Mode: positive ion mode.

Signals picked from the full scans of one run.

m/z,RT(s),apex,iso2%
482.447,1049,2.0e1,-
517.407,1049,2.0e1,-
652.610,1050,7.1e1,-
644.560,1050,6.8e1,-
672.582,1050,6.7e1,-
687.580,1050,3.2e1,-
559.345,1050,1.5e1,-
674.588,1050,7.7e1,-
669.555,1050,4.1e1,-
443.300,1050,2.7e1,-
511.468,1050,2.5e1,-
725.617,1050,2.1e1,-
473.189,1050,1.8e1,-
562.481,1051,6.3e1,-
577.501,1051,5.2e1,-
549.470,1051,4.6e1,-
730.634,1051,4.3e1,-
629.520,1051,4.2e1,-
539.492,1051,3.7e1,-
399.291,1051,2.3e1,-
471.304,1051,1.9e1,-
457.299,1051,1.8e1,-
562.492,1051,7.2e1,-
609.554,1051,5.4e1,-
563.486,1051,4.9e1,-
698.601,1051,4.5e1,-
597.555,1051,3.8e1,-
537.487,1051,3.1e1,-
102.093,1051,2.5e1,-
704.636,1052,6.9e1,-
526.497,1052,6.2e1,-
591.510,1052,5.3e1,-
522.469,1052,4.9e1,-
129.986,1052,3.5e1,-
740.608,1052,2.8e1,-
638.590,1052,7.1e1,-
637.591,1052,6.0e1,-
574.495,1052,4.5e1,-
512.479,1052,3.7e1,-
102.136,1052,2.6e1,-
304.961,1052,2.5e1,-
796.688,1052,1.8e1,-
873.643,1052,1.5e1,-
660.582,1053,7.2e1,-
540.509,1053,7.1e1,-
642.533,1053,5.1e1,-
645.557,1053,5.1e1,-
182.187,1053,4.1e1,-
545.432,1053,3.2e1,-
709.581,1053,2.8e1,-
490.401,1053,1.6e1,-
664.618,1053,8.3e1,-
602.516,1053,7.1e1,-
630.541,1053,7.0e1,-
635.585,1053,5.7e1,-
686.603,1053,5.4e1,-
647.572,1053,5.3e1,-
611.581,1053,3.6e1,-
533.455,1053,3.0e1,-
571.437,1053,2.6e1,-
486.225,1053,2.5e1,-
550.495,1054,7.4e1,-
674.601,1054,7.1e1,-
565.502,1054,5.5e1,-
229.137,1054,3.6e1,-
547.447,1054,3.6e1,-
549.482,1054,3.3e1,-
521.432,1054,2.3e1,-
754.633,1054,2.0e1,-
509.439,1054,2.0e1,-
527.494,1054,1.8e1,-
644.546,1054,7.0e1,-
413.240,1054,3.7e1,-
715.622,1054,2.2e1,-
511.458,1054,2.1e1,-
464.399,1054,1.6e1,-
576.506,1055,7.6e1,-
564.505,1055,7.1e1,-
644.559,1055,6.4e1,-
591.505,1055,6.1e1,-
546.463,1055,4.5e1,-
661.591,1055,4.2e1,-
684.583,1055,4.2e1,-
589.485,1055,4.1e1,-
691.628,1055,4.1e1,-
643.539,1055,3.9e1,-
559.451,1055,2.9e1,-
542.519,1055,2.6e1,-
494.423,1055,2.5e1,-
522.468,1055,3.4e1,-
124.092,1055,1.4e1,-
702.626,1056,4.6e1,-
273.159,1056,4.4e1,-
105.959,1056,5.3e1,-
102.132,1056,4.2e1,-
530.802,1056,2.9e1,-
660.591,1057,6.9e1,-
607.536,1057,5.7e1,-
535.456,1057,3.2e1,-
1221.633,1057,2.3e1,-
462.823,1057,2.0e1,-
655.544,1057,4.2e1,-
326.860,1057,2.5e1,-
469.894,1058,6.8e1,-
582.546,1058,6.0e1,-
562.491,1058,5.2e1,-
605.862,1058,5.2e1,-
628.520,1058,4.6e1,-
645.553,1058,4.2e1,-
629.520,1058,3.7e1,-
726.628,1058,2.7e1,-
541.506,1058,2.4e1,-
959.469,1058,2.1e1,-
592.533,1058,7.3e1,-
674.587,1058,5.5e1,-
760.705,1058,3.5e1,-
528.507,1058,2.7e1,-
841.718,1058,2.5e1,-
525.479,1058,2.2e1,-
737.683,1058,1.8e1,-
1021.558,1059,5.0e1,-
441.274,1059,4.4e1,-
588.510,1059,4.4e1,-
572.471,1059,2.9e1,-
521.452,1059,2.1e1,-
802.718,1059,5.9e1,-
659.574,1059,3.3e1,-
861.401,1059,2.2e1,-
938.680,1060,5.2e1,-
716.604,1060,4.1e1,-
684.571,1060,4.1e1,-
731.627,1060,2.8e1,-
975.703,1060,2.4e1,-
401.914,1060,5.2e1,-
577.503,1060,5.0e1,-
1022.568,1060,4.5e1,-
1314.604,1060,4.5e1,-
616.523,1061,6.1e1,-
1178.676,1061,5.5e1,-
945.751,1061,4.3e1,-
1081.718,1061,3.9e1,-
547.459,1061,2.4e1,-
1075.652,1061,2.0e1,-
568.526,1061,7.3e1,-
1221.611,1061,4.2e1,-
534.463,1061,3.6e1,-
600.505,1061,3.5e1,-
1149.681,1061,3.1e1,-
506.425,1061,1.7e1,-
877.776,1062,5.2e1,-
1178.661,1062,5.0e1,-
615.501,1062,4.3e1,-
551.495,1062,3.4e1,-
839.756,1062,2.9e1,-
520.449,1062,2.6e1,-
541.519,1062,2.1e1,-
717.640,1062,1.9e1,-
1385.564,1062,1.8e1,-
294.925,1062,1.8e1,-
499.857,1062,1.6e1,-
1110.695,1062,6.8e1,-
809.795,1062,6.5e1,-
870.701,1062,5.3e1,-
600.494,1062,4.3e1,-
609.570,1062,4.1e1,-
549.481,1062,3.5e1,-
1346.564,1062,3.0e1,-
635.841,1062,2.6e1,-
1042.717,1063,8.0e1,-
578.517,1063,7.8e1,-
662.590,1063,7.6e1,-
741.817,1063,6.7e1,-
708.629,1063,5.8e1,-
614.512,1063,5.1e1,-
522.461,1063,3.8e1,-
683.582,1063,3.6e1,-
1285.643,1063,2.4e1,-
621.560,1063,6.2e1,-
673.826,1063,6.1e1,-
602.506,1063,5.8e1,-
605.857,1063,5.8e1,-
877.764,1063,5.7e1,-
720.643,1063,5.2e1,-
526.499,1063,4.5e1,-
537.879,1063,4.3e1,-
613.497,1063,4.0e1,-
558.470,1063,2.2e1,-
446.855,1063,1.9e1,-
1006.666,1064,5.1e1,-
870.687,1064,4.5e1,-
129.992,1064,4.2e1,-
1013.732,1064,3.9e1,-
657.565,1064,3.4e1,-
970.625,1064,2.0e1,-
734.713,1064,8.2e1,-
469.896,1064,7.7e1,-
604.533,1064,7.2e1,-
1042.705,1064,6.4e1,-
633.566,1064,5.7e1,-
589.497,1064,4.7e1,-
629.520,1064,4.4e1,-
587.480,1064,3.7e1,-
601.489,1064,3.5e1,-
722.651,1064,3.5e1,-
669.555,1064,3.3e1,-
692.641,1065,6.5e1,-
678.637,1065,5.7e1,-
577.490,1065,5.3e1,-
645.550,1065,4.8e1,-
601.501,1065,4.8e1,-
553.497,1065,3.4e1,-
724.611,1065,3.0e1,-
304.955,1065,1.7e1,-
828.714,1065,1.6e1,-
554.524,1065,5.6e1,-
694.619,1065,5.2e1,-
581.536,1065,4.9e1,-
714.618,1065,4.2e1,-
696.609,1065,4.2e1,-
670.563,1065,3.8e1,-
538.491,1066,7.3e1,-
603.514,1066,6.2e1,-
609.559,1066,6.0e1,-
554.514,1066,5.8e1,-
635.580,1066,5.7e1,-
658.559,1066,5.5e1,-
809.785,1066,4.6e1,-
273.154,1066,3.2e1,-
530.799,1066,2.6e1,-
242.923,1066,2.3e1,-
1081.690,1066,2.3e1,-
841.709,1066,2.2e1,-
1045.659,1066,1.7e1,-
630.535,1066,7.1e1,-
631.532,1066,5.8e1,-
595.545,1066,5.8e1,-
550.495,1066,5.8e1,-
686.593,1066,5.0e1,-
563.474,1066,4.1e1,-
532.441,1066,3.5e1,-
613.486,1066,3.3e1,-
748.702,1066,1.8e1,-
568.534,1067,7.2e1,-
564.511,1067,7.0e1,-
662.605,1067,6.8e1,-
676.615,1067,6.8e1,-
574.486,1067,5.2e1,-
642.543,1067,4.5e1,-
537.472,1067,3.8e1,-
572.469,1067,2.6e1,-
1181.635,1067,2.2e1,-
552.504,1068,7.4e1,-
562.486,1068,5.9e1,-
588.500,1068,5.8e1,-
338.327,1068,2.8e1,-
651.607,1068,4.2e1,-
304.881,1069,5.6e1,-
337.260,1069,4.1e1,-
101.514,1069,2.7e1,-
271.880,1070,8.0e1,-
102.511,1070,6.1e1,-
313.264,1070,5.0e1,-
538.167,1070,4.9e1,-
117.965,1070,4.5e1,-
371.805,1070,4.3e1,-
158.003,1070,5.9e1,-
286.881,1071,5.7e1,-
274.853,1071,6.9e1,-
130.009,1072,4.2e1,-
142.960,1072,2.6e1,-
284.901,1072,3.5e1,-
126.966,1072,3.2e1,-
403.789,1072,1.7e1,-
245.862,1073,3.8e1,-
370.814,1073,3.4e1,-
254.908,1073,7.7e1,-
396.719,1073,6.1e1,-
212.880,1073,3.1e1,-
397.710,1073,2.8e1,-
488.693,1073,1.5e1,-
172.957,1074,5.9e1,-
133.935,1074,2.9e1,-
520.694,1074,1.7e1,-
139.470,1074,2.2e1,-
358.790,1075,4.3e1,-
199.982,1075,2.8e1,-
214.892,1075,2.3e1,-
131.974,1075,1.7e1,-
145.933,1075,4.7e1,-
300.879,1075,2.3e1,-
169.976,1076,6.1e1,-
158.005,1076,4.6e1,-
117.936,1076,2.4e1,-
109.024,1076,1.9e1,-
171.994,1076,6.2e1,-
139.964,1076,5.0e1,-
408.764,1076,4.5e1,-
110.525,1076,3.1e1,-
137.990,1076,2.0e1,-
127.972,1076,1.7e1,-
171.991,1077,7.9e1,-
453.756,1077,4.4e1,-
275.878,1077,4.8e1,-
259.881,1077,3.9e1,-
110.523,1077,3.2e1,-
363.779,1077,2.9e1,-
131.934,1078,1.7e1,-
112.964,1078,6.0e1,-
151.954,1078,1.5e1,-
149.958,1079,4.3e1,-
147.970,1079,6.7e1,-
210.918,1079,3.6e1,-
236.941,1079,2.3e1,-
309.830,1079,1.8e1,-
144.985,1080,3.3e1,-
414.723,1080,4.3e1,-
338.828,1080,3.8e1,-
260.865,1080,2.3e1,-
293.845,1081,2.9e1,-
263.858,1081,2.1e1,-
385.787,1081,2.1e1,-
236.936,1081,1.8e1,-
282.889,1081,1.6e1,-
127.458,1081,1.5e1,-
125.475,1081,1.6e1,-
131.931,1081,1.6e1,-
112.963,1082,4.9e1,-
130.011,1082,1.7e1,-
185.960,1082,3.4e1,-
412.734,1082,1.9e1,-
159.970,1083,6.8e1,-
305.862,1083,3.6e1,-
133.977,1083,1.8e1,-
144.940,1083,1.5e1,-
140.955,1083,2.2e1,-
230.883,1084,1.9e1,-
334.857,1084,6.2e1,-
363.775,1084,4.7e1,-
293.835,1084,3.5e1,-
110.525,1084,2.5e1,-
139.968,1085,6.8e1,-
142.963,1085,7.7e1,-
117.938,1085,2.2e1,-
223.904,1085,1.8e1,-
193.918,1086,7.6e1,-
114.971,1086,7.3e1,-
287.877,1087,7.8e1,-
310.835,1087,4.5e1,-
309.828,1087,2.0e1,-
410.745,1087,2.0e1,-
210.922,1089,1.5e1,-
115.969,1089,4.0e1,-
165.449,1089,2.6e1,-
158.003,1089,1.8e1,-
293.838,1090,4.2e1,-
112.960,1090,3.5e1,-
144.986,1090,1.8e1,-
145.929,1091,3.5e1,-
363.773,1091,4.0e1,-
338.828,1091,3.2e1,-
414.718,1091,3.0e1,-
142.962,1092,7.1e1,-
108.968,1092,1.7e1,-
143.961,1093,5.5e1,-
165.446,1093,2.2e1,-
408.759,1093,3.5e1,-
100.514,1093,2.0e1,-
275.873,1094,2.0e1,-
140.962,1096,2.1e1,-
182.980,1097,6.3e1,-
145.937,1097,4.2e1,-
112.962,1098,2.7e1,-
235.867,1099,1.5e1,-
276.886,1100,1.4e1,-
408.763,1101,2.2e1,-
110.020,1101,1.9e1,-
126.971,1102,1.5e1,-
414.729,1102,1.9e1,-
241.878,1103,1.6e1,-
287.879,1104,2.5e1,-
275.879,1106,1.6e1,-
258.880,1107,5.0e1,-
186.952,1107,4.6e1,-
408.759,1107,1.9e1,-
263.859,1107,3.2e1,-
115.972,1107,1.7e1,-
142.963,1108,4.8e1,-
193.922,1110,3.5e1,-
111.970,1112,2.4e1,-
146.936,1112,2.1e1,-
111.976,1113,1.9e1,-
145.933,1113,4.2e1,-
114.973,1113,3.1e1,-
135.949,1113,2.4e1,-
263.854,1113,2.2e1,-
100.934,1113,2.1e1,-
408.752,1113,1.5e1,-
143.962,1115,4.4e1,-
186.958,1115,3.5e1,-
139.966,1116,4.4e1,-
